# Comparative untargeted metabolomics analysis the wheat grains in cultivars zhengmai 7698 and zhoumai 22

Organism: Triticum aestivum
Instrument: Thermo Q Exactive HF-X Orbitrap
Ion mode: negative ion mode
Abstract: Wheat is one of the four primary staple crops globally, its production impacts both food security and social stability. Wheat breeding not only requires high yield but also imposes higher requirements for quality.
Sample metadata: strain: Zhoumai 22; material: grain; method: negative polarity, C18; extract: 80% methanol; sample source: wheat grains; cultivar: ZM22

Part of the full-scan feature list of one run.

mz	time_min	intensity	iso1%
367.322	10.03	2.5e6	-
686.521	10.03	2.4e6	46
221.719	10.03	1.8e6	-
1122.913	10.03	1.8e6	83
553.270	10.03	1.7e6	41
367.247	10.03	1.6e6	-
497.364	10.03	1.6e6	-
888.679	10.03	1.6e6	80
427.322	10.03	1.3e6	-
635.526	10.04	2.3e6	52
473.166	10.04	1.5e6	-
571.498	10.05	6.6e6	41
401.291	10.05	3.3e6	26
417.214	10.05	2.4e6	-
1223.614	10.07	1.6e6	68
725.378	10.07	1.3e6	43
313.275	10.08	3.6e6	29
1007.590	10.08	2.6e6	69
393.213	10.08	1.3e6	40
425.258	10.09	2.5e6	21
755.146	10.10	5.2e6	-
823.133	10.11	3.9e6	37
891.121	10.11	2.2e6	35
554.347	10.12	4.3e6	25
329.249	10.12	2.9e6	23
721.503	10.12	2.4e6	46
494.325	10.12	1.8e6	34
959.108	10.12	1.4e6	41
532.341	10.13	1.6e6	-
592.363	10.14	3.1e6	29
665.293	10.14	1.6e6	32
927.523	10.15	2.9e6	52
485.348	10.15	2.0e6	22
833.554	10.17	2.5e6	-
368.317	10.18	3.9e6	27
267.233	10.18	2.9e6	22
548.297	10.18	1.9e6	36
335.221	10.18	1.8e6	-
402.301	10.18	1.8e6	-
380.317	10.18	1.3e6	-
480.310	10.19	1.0e7	25
473.327	10.19	5.2e6	33
446.906	10.19	4.0e6	-
522.915	10.19	1.4e6	-
541.315	10.19	1.4e6	31
369.280	10.20	8.2e6	26
341.306	10.20	2.7e6	25
503.240	10.20	2.3e6	29
972.512	10.21	1.6e6	30
621.438	10.22	7.8e6	40
860.848	10.22	4.2e6	-
589.901	10.22	3.1e6	-
514.893	10.23	4.0e6	-
510.882	10.23	2.3e6	-
718.856	10.23	2.0e6	-
369.300	10.23	1.7e6	-
398.969	10.23	1.6e6	-
378.918	10.24	5.5e6	9
582.881	10.24	3.6e6	-
442.894	10.24	2.3e6	-
646.857	10.24	1.7e6	-
602.932	10.24	1.3e6	-
792.861	10.25	7.0e6	16
327.291	10.25	4.8e6	21
970.498	10.25	3.9e6	79
904.525	10.25	3.4e6	-
650.869	10.25	2.7e6	-
578.869	10.25	2.2e6	-
313.239	10.25	1.8e6	-
525.320	10.25	1.6e6	26
395.278	10.25	1.3e6	-
1037.482	10.26	6.3e6	48
457.333	10.26	4.5e6	33
1105.469	10.27	3.8e6	-
1241.443	10.27	1.8e6	-
786.844	10.27	1.4e6	-
562.899	10.27	1.4e6	-
577.276	10.28	5.9e6	29
325.275	10.28	4.8e6	22
397.332	10.28	3.4e6	26
1173.456	10.28	2.7e6	47
928.835	10.28	2.6e6	-
645.264	10.28	2.2e6	30
1107.482	10.28	1.6e6	-
362.941	10.28	1.6e6	-
996.824	10.28	1.5e6	23
590.903	10.28	1.4e6	-
713.252	10.29	1.7e6	33
534.944	10.29	1.4e6	-
758.867	10.29	1.3e6	46
397.236	10.30	1.3e6	-
494.911	10.30	1.3e6	-
329.249	10.31	5.4e6	22
1106.471	10.31	1.8e6	-
830.593	10.32	9.6e6	50
969.494	10.32	8.0e6	-
568.362	10.32	3.9e6	26
717.527	10.32	3.2e6	-
770.571	10.32	2.1e6	54
283.110	10.33	8.4e6	15
305.249	10.33	4.6e6	18
343.285	10.33	4.1e6	25
567.352	10.33	3.1e6	-
443.317	10.33	3.1e6	27
850.483	10.33	1.4e6	54
367.247	10.34	4.3e6	18
373.236	10.34	1.5e6	-
355.322	10.35	2.3e6	27
663.158	10.36	7.8e6	-
551.336	10.36	1.4e6	-
711.505	10.37	1.4e6	-
879.666	10.39	5.7e6	55
457.333	10.39	4.0e6	-
1015.640	10.39	3.8e6	56
811.679	10.39	3.6e6	44
419.353	10.39	3.5e6	24
1083.627	10.39	2.6e6	53
806.410	10.39	2.4e6	-
394.333	10.39	2.0e6	-
726.626	10.39	1.7e6	44
1293.861	10.39	1.5e6	68
594.396	10.39	1.3e6	-
680.620	10.40	9.8e6	52
947.653	10.40	5.9e6	48
301.238	10.40	5.4e6	14
385.191	10.40	5.1e6	20
313.192	10.40	2.3e6	24
595.426	10.40	1.8e6	40
1151.615	10.40	1.6e6	55
1225.874	10.40	1.6e6	76
511.474	10.40	1.3e6	43
355.158	10.41	7.7e6	24
1157.887	10.41	1.9e6	76
381.338	10.41	1.7e6	22
130.943	10.42	9.7e6	-
431.389	10.42	7.1e6	34
805.406	10.42	5.9e6	-
423.252	10.42	2.3e6	-
453.179	10.42	2.0e6	-
788.509	10.42	1.5e6	40
873.393	10.42	4.1e6	43
596.174	10.42	2.6e6	27
1111.741	10.42	1.6e6	73
1219.602	10.42	1.3e6	-
579.331	10.43	5.7e6	35
345.280	10.43	5.2e6	29
941.380	10.43	2.5e6	54
601.313	10.43	1.6e6	36
524.300	10.44	3.3e6	22
1009.367	10.44	1.9e6	53
589.154	10.44	1.5e6	-
731.145	10.45	5.7e6	27
664.161	10.45	1.9e6	-
121.028	10.46	5.7e6	-
799.133	10.46	4.7e6	25
833.554	10.46	3.4e6	-
745.503	10.46	3.4e6	-
423.291	10.46	2.8e6	34
867.122	10.46	2.5e6	-
341.306	10.46	2.4e6	26
305.249	10.46	2.2e6	26
935.114	10.46	1.6e6	29
782.496	10.47	5.9e6	47
850.483	10.47	1.7e6	51
712.493	10.48	6.3e6	-
806.496	10.48	6.3e6	46
1038.485	10.48	2.4e6	53
425.307	10.48	1.8e6	38
355.322	10.49	6.2e6	24
970.497	10.49	2.8e6	66
741.523	10.49	2.2e6	-
757.415	10.49	1.9e6	41
746.507	10.49	1.6e6	-
1106.471	10.49	1.5e6	-
423.309	10.49	1.5e6	31
121.028	10.50	6.2e6	-
725.390	10.50	1.7e6	43
389.306	10.51	3.7e6	26
646.857	10.51	1.7e6	-
152.995	10.51	1.6e6	-
690.880	10.51	1.3e6	-
740.517	10.52	9.6e6	-
792.861	10.52	7.9e6	13
969.494	10.52	5.6e6	-
527.201	10.52	5.5e6	24
860.848	10.52	4.6e6	-
1037.482	10.52	4.2e6	-
595.191	10.52	4.1e6	21
1105.469	10.52	2.7e6	-
928.835	10.52	2.6e6	17
650.869	10.52	2.5e6	15
1173.456	10.52	1.6e6	63
731.167	10.52	1.4e6	-
758.867	10.52	1.4e6	-
826.855	10.52	1.4e6	-
403.306	10.53	3.5e6	25
663.178	10.53	2.6e6	26
942.472	10.53	1.7e6	58
165.040	10.54	9.0e6	4
149.009	10.54	5.3e6	-
